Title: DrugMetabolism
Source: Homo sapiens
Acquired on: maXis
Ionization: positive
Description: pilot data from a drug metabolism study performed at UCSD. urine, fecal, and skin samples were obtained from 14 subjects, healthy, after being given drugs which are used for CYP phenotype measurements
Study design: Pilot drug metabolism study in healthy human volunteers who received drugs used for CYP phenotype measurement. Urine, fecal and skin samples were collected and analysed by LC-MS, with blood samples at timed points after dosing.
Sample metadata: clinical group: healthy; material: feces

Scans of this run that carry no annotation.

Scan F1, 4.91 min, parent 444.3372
Ion m/z: 444.337, 389.169, 315.095
Intensity: 1000, 46, 29

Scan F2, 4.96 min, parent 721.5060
Ion m/z: 721.506, 385.177, 303.172, 678.392, 289.260, 594.182, 171.000, 357.242, 685.433, 700.046, 705.554, 445.200, 449.286, 585.545, 324.650, 478.198, 617.157, 661.903
Intensity: 1000, 54, 27, 26, 21, 21, 20, 20, 18, 18, 18, 16, 16, 16, 15, 15, 15, 15

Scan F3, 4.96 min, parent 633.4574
Ion m/z: 633.457, 631.422, 337.117, 419.240, 631.351, 612.863, 586.351, 305.253, 332.097, 600.075, 243.118, 310.031, 249.143, 333.188, 385.180, 315.209, 337.256, 564.307
Intensity: 1000, 142, 33, 20, 20, 20, 19, 18, 18, 17, 17, 17, 16, 16, 16, 15, 15, 15

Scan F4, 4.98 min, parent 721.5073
Ion m/z: 721.507, 719.436, 337.107, 719.326, 527.351, 353.733, 595.342, 691.352, 547.122, 437.259, 718.445, 420.272, 681.438, 399.224, 404.922, 535.347, 541.307, 663.467
Intensity: 1000, 48, 30, 22, 21, 21, 20, 19, 18, 17, 17, 16, 16, 15, 15, 15, 15, 15

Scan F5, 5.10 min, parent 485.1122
Ion m/z: 485.116, 469.338, 402.112, 226.064, 357.076, 249.074, 287.200, 251.123, 85.093, 261.113, 418.944, 267.255, 447.143, 483.313, 111.110, 225.193, 135.113, 465.351
Intensity: 1000, 283, 270, 224, 211, 191, 191, 184, 171, 171, 171, 164, 164, 164, 158, 151, 145, 145

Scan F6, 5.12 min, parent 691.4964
Ion m/z: 691.497, 633.432, 689.474, 451.280, 651.416, 632.415, 239.141, 153.073, 507.938, 515.331, 689.064, 207.065, 463.122, 626.110, 658.438, 570.366, 661.242, 209.113
Intensity: 1000, 224, 128, 113, 110, 99, 96, 90, 81, 78, 78, 76, 76, 76, 76, 73, 73, 67

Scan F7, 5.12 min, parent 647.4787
Ion m/z: 337.106, 338.107, 645.436, 391.309, 241.137, 341.010, 645.345, 138.055, 645.388, 333.248, 581.122, 550.342, 277.187, 644.582, 645.555, 167.105, 184.987, 275.198
Intensity: 1000, 72, 63, 59, 50, 48, 48, 47, 47, 43, 43, 41, 38, 38, 37, 34, 34, 34

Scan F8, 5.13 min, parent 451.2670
Ion m/z: 451.270, 337.116, 449.279, 229.159, 436.376, 316.148, 362.157, 340.185, 434.294, 435.355, 205.145, 215.146, 229.198, 239.148, 437.350, 395.190, 143.070, 175.112
Intensity: 1000, 120, 102, 97, 88, 65, 65, 61, 59, 59, 56, 54, 52, 52, 52, 47, 45, 45

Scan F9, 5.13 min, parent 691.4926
Ion m/z: 691.496, 688.482, 689.386, 689.449, 267.123, 590.356, 269.171, 689.341, 255.211, 687.904, 689.834, 491.319, 498.208, 658.759, 487.266, 511.414, 601.427, 689.921
Intensity: 1000, 114, 103, 75, 68, 68, 64, 64, 62, 62, 62, 59, 57, 55, 50, 50, 48, 48

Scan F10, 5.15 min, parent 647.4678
Ion m/z: 337.105, 647.469, 338.113, 334.153, 171.018, 645.404, 645.689, 644.424, 395.362, 246.112, 368.207, 337.153, 645.359, 181.046, 391.246, 645.461, 177.049, 327.096
Intensity: 1000, 898, 121, 73, 71, 71, 71, 63, 60, 58, 58, 56, 56, 52, 52, 52, 50, 50

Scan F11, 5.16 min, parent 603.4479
Ion m/z: 603.445, 561.273, 601.343, 337.099, 244.120, 351.176, 416.266, 279.041, 158.077, 583.455, 520.235, 151.028, 245.153, 275.098, 252.108, 359.178, 537.228, 211.238
Intensity: 1000, 77, 70, 67, 63, 63, 63, 60, 58, 58, 56, 53, 53, 53, 51, 51, 51, 47

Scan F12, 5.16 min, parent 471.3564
Ion m/z: 471.363, 453.340, 425.340, 169.088, 469.334, 161.129, 384.338, 275.168, 414.752, 469.359, 453.299, 317.204, 449.742, 337.098, 383.328, 173.131, 236.921, 348.949
Intensity: 1000, 613, 203, 167, 106, 95, 95, 92, 89, 84, 75, 72, 70, 67, 67, 64, 64, 64

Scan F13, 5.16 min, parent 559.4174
Ion m/z: 559.416, 557.342, 556.896, 205.161, 142.084, 557.507, 414.247, 493.895, 432.280, 209.115, 133.076, 151.148, 308.192, 381.349, 557.895, 408.263, 427.177, 281.157
Intensity: 1000, 73, 52, 44, 43, 37, 35, 35, 33, 31, 30, 30, 30, 30, 30, 28, 28, 27

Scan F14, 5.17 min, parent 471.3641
Ion m/z: 471.365, 453.333, 417.304, 352.781, 171.102, 189.110, 383.333, 411.333, 206.984, 425.349, 329.189, 447.370, 263.238, 311.114, 427.983, 454.327, 205.074, 185.008
Intensity: 1000, 227, 99, 83, 80, 80, 80, 75, 72, 72, 64, 61, 59, 59, 59, 59, 56, 53

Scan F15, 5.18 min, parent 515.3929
Ion m/z: 515.392, 351.205, 376.067, 261.113, 513.370, 260.125, 371.255, 387.256, 467.394, 476.384, 171.099, 407.338, 276.042, 512.359, 134.993, 319.224, 507.993, 513.810
Intensity: 1000, 53, 49, 46, 43, 41, 41, 36, 32, 32, 29, 29, 26, 26, 24, 24, 24, 24

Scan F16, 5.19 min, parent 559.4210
Ion m/z: 559.419, 557.403, 556.892, 557.359, 557.220, 337.093, 133.082, 413.229, 177.106, 494.021, 552.809, 185.127, 521.204, 191.145, 237.106, 487.163, 200.879, 546.892
Intensity: 1000, 55, 54, 53, 40, 37, 32, 27, 26, 26, 26, 25, 24, 23, 23, 23, 22, 22

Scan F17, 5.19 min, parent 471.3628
Ion m/z: 471.362, 469.332, 423.324, 146.095, 173.042, 175.970, 108.083, 411.358, 169.093, 215.102, 452.333, 454.340, 413.104, 113.077, 283.232, 285.173, 295.177, 441.211
Intensity: 1000, 84, 73, 61, 60, 50, 47, 47, 42, 42, 40, 37, 35, 34, 34, 34, 34, 34

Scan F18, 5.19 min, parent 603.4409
Ion m/z: 603.442, 601.427, 303.934, 487.288, 523.365, 600.485, 584.633, 310.888, 386.725, 584.393, 295.146, 452.184, 305.050, 367.141, 601.375, 543.358, 479.238, 234.995
Intensity: 1000, 68, 51, 49, 41, 41, 38, 36, 36, 36, 34, 34, 32, 32, 32, 31, 29, 27

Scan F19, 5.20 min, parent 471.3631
Ion m/z: 471.365, 469.335, 430.379, 140.117, 213.068, 264.001, 469.362, 270.868, 283.182, 425.334, 139.143, 414.112, 452.386, 355.229, 456.345, 320.073, 432.185, 143.096
Intensity: 1000, 48, 45, 44, 40, 40, 40, 39, 39, 36, 34, 34, 33, 32, 32, 29, 29, 28

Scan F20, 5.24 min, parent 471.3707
Ion m/z: 471.367, 411.322, 455.352, 281.246, 284.228, 437.337, 469.335, 411.354, 221.998, 244.246, 365.300, 350.017, 263.199, 253.194, 299.255, 395.242, 214.965, 251.124
Intensity: 1000, 105, 102, 92, 87, 87, 87, 84, 69, 66, 66, 64, 61, 59, 56, 56, 54, 54

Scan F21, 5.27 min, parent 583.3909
Ion m/z: 583.393, 580.333, 262.997, 180.991, 302.710, 581.281, 124.072, 219.217, 581.398, 507.334, 117.092, 367.195, 115.074, 209.076, 291.206, 297.075, 565.604, 198.995
Intensity: 1000, 161, 135, 126, 113, 110, 100, 94, 90, 87, 84, 84, 77, 77, 77, 77, 77, 74

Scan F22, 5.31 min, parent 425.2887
Ion m/z: 425.285, 166.126, 409.341, 200.002, 321.179, 238.882, 180.988, 245.218, 280.178, 393.333, 121.103, 185.099, 237.052, 363.330, 388.188, 259.128, 109.064, 164.148
Intensity: 1000, 70, 61, 56, 52, 51, 45, 45, 45, 45, 44, 44, 40, 40, 40, 38, 35, 35

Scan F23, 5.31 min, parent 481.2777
Ion m/z: 481.278, 443.350, 461.363, 479.352, 397.318, 444.355, 252.851, 221.108, 383.329, 334.294, 303.210, 123.079, 231.142, 425.351, 141.088, 462.374, 183.118, 282.185
Intensity: 1000, 317, 151, 121, 73, 70, 64, 59, 59, 56, 54, 47, 47, 47, 45, 45, 43, 43

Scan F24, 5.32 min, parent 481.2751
Ion m/z: 481.280, 443.358, 479.258, 461.359, 479.316, 462.344, 407.321, 131.131, 153.096, 293.233, 234.882, 365.146, 403.231, 461.294, 175.118, 432.360, 463.316, 119.077
Intensity: 1000, 273, 271, 219, 151, 85, 77, 74, 74, 74, 68, 66, 66, 66, 63, 63, 63, 60

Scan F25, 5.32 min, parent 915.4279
Ion m/z: 601.313, 602.316, 603.320, 499.239, 527.235, 604.318, 192.025, 601.119, 386.888, 912.657, 545.253, 809.284, 591.465, 761.341, 557.462, 609.050, 539.774, 902.154
Intensity: 1000, 519, 171, 78, 49, 46, 41, 41, 40, 40, 36, 35, 34, 34, 33, 31, 30, 30

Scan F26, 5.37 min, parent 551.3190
Ion m/z: 551.321, 549.357, 542.890, 477.281, 461.192, 449.262, 183.993, 155.106, 203.084, 319.109, 309.205, 489.344, 549.462, 175.129, 356.076, 192.067, 300.838, 361.207
Intensity: 1000, 77, 39, 38, 34, 33, 29, 28, 28, 28, 27, 27, 27, 25, 25, 24, 24, 24

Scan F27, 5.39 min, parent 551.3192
Ion m/z: 551.318, 477.246, 549.305, 478.246, 548.384, 449.237, 549.382, 143.066, 454.192, 202.078, 491.320, 510.341, 132.979, 261.104, 549.491, 337.052, 351.290, 549.222
Intensity: 1000, 58, 48, 44, 23, 21, 20, 19, 19, 19, 18, 17, 16, 16, 16, 15, 15, 15

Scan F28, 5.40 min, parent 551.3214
Ion m/z: 551.320, 549.310, 549.380, 548.394, 152.068, 159.133, 208.063, 548.470, 416.309, 492.037, 123.077, 133.080, 225.039, 452.271, 535.408, 265.233, 299.054, 306.273
Intensity: 1000, 171, 127, 51, 39, 39, 39, 35, 34, 34, 32, 32, 32, 32, 32, 31, 31, 31

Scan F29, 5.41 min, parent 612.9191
Ion m/z: 612.911, 447.300, 372.923, 432.393, 335.052, 573.437, 609.468, 166.120, 244.163, 430.385, 471.273, 611.020, 595.431, 418.738, 452.303, 221.131, 365.151, 161.143
Intensity: 1000, 186, 143, 119, 107, 107, 107, 103, 103, 103, 103, 99, 95, 91, 91, 87, 87, 83

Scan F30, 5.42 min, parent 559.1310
Ion m/z: 559.131, 374.093, 185.120, 225.043, 301.055, 227.037, 223.052, 285.011, 556.078, 556.983, 337.105, 475.337, 207.024, 225.084, 286.004, 307.208, 372.096, 557.402
Intensity: 1000, 30, 26, 23, 22, 21, 19, 18, 17, 16, 15, 15, 15, 15, 15, 14, 14, 14

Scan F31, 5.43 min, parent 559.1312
Ion m/z: 559.129, 373.104, 357.072, 557.381, 223.065, 359.072, 301.060, 224.068, 299.086, 555.430, 181.086, 470.334, 310.106, 374.096, 149.060, 177.085, 355.065, 486.231
Intensity: 1000, 56, 44, 36, 35, 29, 26, 24, 22, 22, 21, 20, 19, 19, 19, 19, 19, 18

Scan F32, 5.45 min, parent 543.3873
Ion m/z: 543.394, 541.381, 318.210, 541.839, 524.414, 184.895, 349.192, 523.389, 97.099, 476.267, 253.099, 473.242, 485.355, 512.619, 514.267, 540.413, 253.218, 337.105
Intensity: 1000, 204, 142, 104, 97, 90, 80, 80, 76, 73, 69, 69, 66, 66, 62, 62, 59, 59

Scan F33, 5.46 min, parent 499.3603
Ion m/z: 499.360, 497.275, 497.361, 497.318, 496.331, 153.039, 497.823, 295.226, 396.008, 399.282, 397.294, 405.079, 455.287, 463.354, 481.386, 217.003, 476.407, 351.315
Intensity: 1000, 572, 137, 131, 105, 96, 86, 80, 73, 73, 70, 70, 70, 67, 67, 64, 64, 57

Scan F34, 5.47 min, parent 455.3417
Ion m/z: 455.340, 453.329, 203.177, 437.343, 407.330, 438.406, 408.360, 209.081, 295.250, 405.267, 453.362, 83.077, 243.211, 249.192, 438.332, 109.098, 332.146, 353.126
Intensity: 1000, 128, 87, 78, 69, 65, 58, 56, 54, 54, 54, 51, 51, 51, 51, 47, 47, 47

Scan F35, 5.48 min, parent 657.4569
Ion m/z: 657.457, 655.488, 655.424, 286.860, 494.349, 654.374, 401.215, 237.112, 149.086, 178.066, 324.185, 425.215, 627.892, 279.090, 348.190, 385.292, 387.274, 267.010
Intensity: 1000, 84, 67, 41, 41, 39, 38, 32, 31, 31, 31, 31, 30, 28, 28, 28, 28, 27

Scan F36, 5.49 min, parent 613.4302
Ion m/z: 613.425, 611.401, 211.965, 213.104, 391.229, 107.077, 383.166, 595.349, 610.411, 581.865, 553.427, 611.318, 405.183, 610.326, 217.111, 523.006, 610.475, 208.137
Intensity: 1000, 84, 50, 50, 47, 46, 44, 44, 41, 40, 38, 38, 37, 37, 35, 35, 35, 34

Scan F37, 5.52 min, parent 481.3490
Ion m/z: 481.350, 263.166, 423.036, 185.977, 443.345, 425.497, 153.988, 149.057, 197.114, 236.134, 160.977, 195.096, 272.031, 258.909, 478.382, 289.298, 337.108, 341.269
Intensity: 1000, 61, 61, 59, 58, 56, 52, 50, 49, 49, 47, 47, 45, 43, 43, 41, 41, 41

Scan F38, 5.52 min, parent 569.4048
Ion m/z: 569.402, 567.260, 237.007, 566.636, 567.388, 239.235, 293.203, 567.315, 566.689, 312.155, 311.214, 221.079, 527.926, 119.087, 165.123, 403.281, 149.041, 269.887
Intensity: 1000, 159, 153, 121, 109, 94, 91, 89, 86, 83, 77, 65, 65, 62, 62, 62, 59, 59

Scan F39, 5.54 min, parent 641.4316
Ion m/z: 641.434, 392.310, 137.005, 221.135, 416.755, 467.263, 638.614, 225.089, 639.688, 639.611, 135.107, 302.206, 356.213, 467.402, 351.720, 463.266, 638.368, 638.402
Intensity: 1000, 107, 85, 70, 62, 62, 62, 60, 60, 56, 50, 50, 50, 49, 47, 47, 47, 47

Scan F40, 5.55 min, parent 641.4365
Ion m/z: 641.438, 337.040, 639.466, 639.622, 172.086, 307.138, 312.309, 117.090, 620.407, 327.105, 323.259, 433.256, 341.144, 388.197, 529.349, 638.463, 308.296, 389.167
Intensity: 1000, 98, 91, 85, 76, 74, 72, 67, 63, 57, 54, 52, 50, 50, 50, 50, 48, 48

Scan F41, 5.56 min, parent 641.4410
Ion m/z: 641.434, 639.506, 639.435, 227.123, 638.391, 209.090, 365.126, 638.498, 115.035, 191.124, 440.339, 611.415, 622.624, 176.990, 177.124, 565.902, 387.239, 639.606
Intensity: 1000, 91, 83, 57, 57, 56, 56, 51, 49, 48, 46, 46, 46, 45, 45, 45, 43, 43

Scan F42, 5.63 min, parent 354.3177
Ion m/z: 331.303, 354.318, 313.290, 332.311, 77.001, 295.277, 349.316, 269.020, 117.070, 314.289, 197.075, 297.278, 165.085, 218.094, 350.334, 85.097, 147.079, 332.280
Intensity: 1000, 465, 414, 182, 166, 156, 143, 134, 115, 115, 105, 105, 86, 86, 83, 80, 80, 80

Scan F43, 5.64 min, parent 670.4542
Ion m/z: 670.454, 668.118, 667.469, 667.800, 668.445, 248.169, 668.768, 365.747, 473.263, 339.114, 485.346, 175.132, 339.243, 507.436, 646.622, 516.382, 311.294, 566.378
Intensity: 1000, 272, 244, 192, 184, 180, 136, 132, 128, 116, 108, 104, 104, 104, 104, 100, 96, 96

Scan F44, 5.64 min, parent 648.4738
Ion m/z: 337.103, 338.109, 175.130, 233.177, 291.219, 645.341, 319.216, 608.421, 645.492, 483.346, 645.421, 244.193, 337.153, 195.150, 115.069, 582.217, 232.174, 535.184
Intensity: 1000, 240, 141, 89, 77, 60, 53, 50, 49, 43, 43, 42, 42, 40, 39, 39, 34, 34

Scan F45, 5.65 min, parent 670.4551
Ion m/z: 670.453, 667.456, 668.130, 667.803, 668.452, 171.036, 467.260, 667.348, 668.526, 668.788, 477.232, 666.823, 156.002, 429.280, 271.083, 406.274, 466.261, 233.210
Intensity: 1000, 204, 120, 107, 89, 80, 72, 72, 70, 68, 58, 58, 56, 54, 52, 50, 50, 49

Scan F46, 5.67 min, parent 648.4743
Ion m/z: 337.105, 117.089, 137.103, 233.174, 175.137, 338.107, 108.081, 115.066, 166.125, 204.152, 99.075, 262.195, 101.090, 252.140, 267.129, 159.134, 645.493, 339.105
Intensity: 1000, 222, 142, 130, 109, 96, 95, 65, 64, 57, 53, 42, 41, 37, 37, 35, 35, 34

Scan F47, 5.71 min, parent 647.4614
Ion m/z: 337.106, 108.082, 175.131, 645.488, 338.102, 233.167, 644.435, 137.105, 425.309, 367.268, 263.164, 644.498, 113.058, 198.081, 302.207, 207.093, 392.293, 159.136
Intensity: 1000, 172, 106, 88, 78, 76, 76, 63, 59, 55, 51, 48, 44, 43, 43, 41, 41, 40

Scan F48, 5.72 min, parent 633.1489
Ion m/z: 633.150, 299.061, 373.097, 355.066, 372.103, 630.376, 287.000, 301.069, 223.065, 357.076, 371.101, 358.071, 630.444, 149.046, 233.184, 359.034, 405.346, 569.293
Intensity: 1000, 104, 93, 70, 60, 49, 43, 43, 42, 42, 38, 36, 36, 32, 31, 31, 31, 31

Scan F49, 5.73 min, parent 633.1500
Ion m/z: 633.151, 373.097, 372.101, 355.069, 357.068, 223.063, 447.122, 299.073, 356.069, 225.063, 446.121, 301.065, 631.448, 358.064, 371.098, 285.008, 87.037, 149.043
Intensity: 1000, 112, 51, 49, 43, 41, 28, 27, 25, 24, 22, 18, 17, 17, 16, 16, 15, 13

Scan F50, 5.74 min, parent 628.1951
Ion m/z: 371.100, 223.061, 355.068, 372.100, 373.100, 445.121, 356.071, 297.077, 299.065, 300.058, 357.067, 429.089, 360.029, 285.009, 359.025, 267.005, 167.051, 224.066
Intensity: 1000, 768, 714, 595, 475, 338, 320, 311, 300, 270, 241, 203, 189, 162, 162, 153, 135, 131

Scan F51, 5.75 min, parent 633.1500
Ion m/z: 633.149, 373.100, 357.067, 223.065, 356.078, 225.065, 175.131, 233.171, 372.104, 631.387, 631.428, 287.004, 87.039, 630.450, 358.082, 117.089, 199.133, 508.016
Intensity: 1000, 128, 118, 91, 59, 57, 47, 37, 36, 36, 35, 32, 32, 31, 29, 27, 26, 26

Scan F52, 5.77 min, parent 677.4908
Ion m/z: 365.135, 337.106, 175.130, 204.152, 291.211, 233.175, 366.140, 117.088, 349.261, 159.134, 108.084, 675.445, 162.896, 338.098, 483.358, 262.197, 541.383, 166.124
Intensity: 1000, 362, 257, 246, 244, 238, 193, 182, 111, 103, 101, 94, 90, 83, 83, 77, 77, 75

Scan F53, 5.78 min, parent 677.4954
Ion m/z: 365.135, 337.104, 175.132, 366.139, 137.103, 204.155, 195.150, 108.081, 115.071, 338.109, 117.086, 233.177, 99.075, 262.210, 291.718, 243.166, 159.149, 407.296
Intensity: 1000, 532, 349, 210, 155, 152, 148, 116, 112, 111, 109, 106, 78, 73, 72, 63, 53, 51

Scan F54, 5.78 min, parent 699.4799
Ion m/z: 699.476, 697.508, 337.110, 365.133, 445.121, 280.263, 697.766, 101.045, 655.505, 468.123, 95.078, 343.228, 618.329, 586.702, 113.056, 407.230, 413.153, 302.210
Intensity: 1000, 91, 75, 64, 59, 55, 55, 50, 48, 47, 45, 45, 45, 44, 42, 42, 42, 39

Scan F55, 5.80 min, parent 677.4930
Ion m/z: 365.135, 337.105, 366.146, 175.129, 204.154, 291.217, 137.104, 233.176, 115.073, 166.130, 262.195, 367.269, 309.228, 320.240, 657.485, 675.455, 244.169, 101.090
Intensity: 1000, 336, 300, 294, 256, 218, 213, 165, 158, 111, 95, 93, 87, 82, 80, 78, 75, 73

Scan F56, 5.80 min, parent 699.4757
Ion m/z: 699.476, 545.292, 295.165, 670.490, 179.124, 265.021, 278.284, 316.253, 617.386, 291.222, 441.368, 373.079, 506.951, 537.133, 607.390, 229.015, 384.318, 696.429
Intensity: 1000, 50, 45, 44, 41, 41, 40, 36, 36, 35, 35, 33, 33, 33, 32, 31, 31, 29

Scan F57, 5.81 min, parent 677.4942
Ion m/z: 365.141, 337.105, 175.136, 366.139, 291.215, 117.085, 233.175, 166.124, 204.153, 195.145, 251.159, 198.182, 519.240, 87.037, 675.483, 367.288, 115.078, 217.052
Intensity: 1000, 476, 238, 147, 132, 130, 129, 100, 96, 87, 74, 62, 62, 60, 60, 59, 57, 57

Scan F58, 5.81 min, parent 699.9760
Ion m/z: 699.974, 698.474, 697.460, 651.319, 697.505, 525.319, 285.021, 465.371, 658.434, 697.562, 165.060, 279.040, 618.587, 291.203, 406.329, 665.596, 275.099, 317.030
Intensity: 1000, 603, 131, 110, 108, 85, 71, 71, 67, 64, 62, 60, 60, 57, 57, 57, 55, 55

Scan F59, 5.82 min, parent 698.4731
Ion m/z: 698.473, 337.102, 695.441, 109.062, 690.685, 359.247, 101.094, 108.085, 221.123, 229.106, 531.361, 638.237, 688.498, 297.075, 355.072, 356.185, 680.646, 696.431
Intensity: 1000, 199, 183, 162, 162, 152, 136, 126, 126, 126, 120, 115, 115, 110, 110, 110, 110, 105

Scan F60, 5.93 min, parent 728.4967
Ion m/z: 728.497, 725.549, 273.181, 724.951, 726.000, 725.443, 726.510, 195.152, 415.361, 563.380, 337.104, 726.964, 192.902, 386.222, 584.865, 331.738, 704.425, 397.210
Intensity: 1000, 76, 45, 41, 39, 38, 38, 35, 35, 35, 34, 34, 32, 30, 29, 28, 28, 27
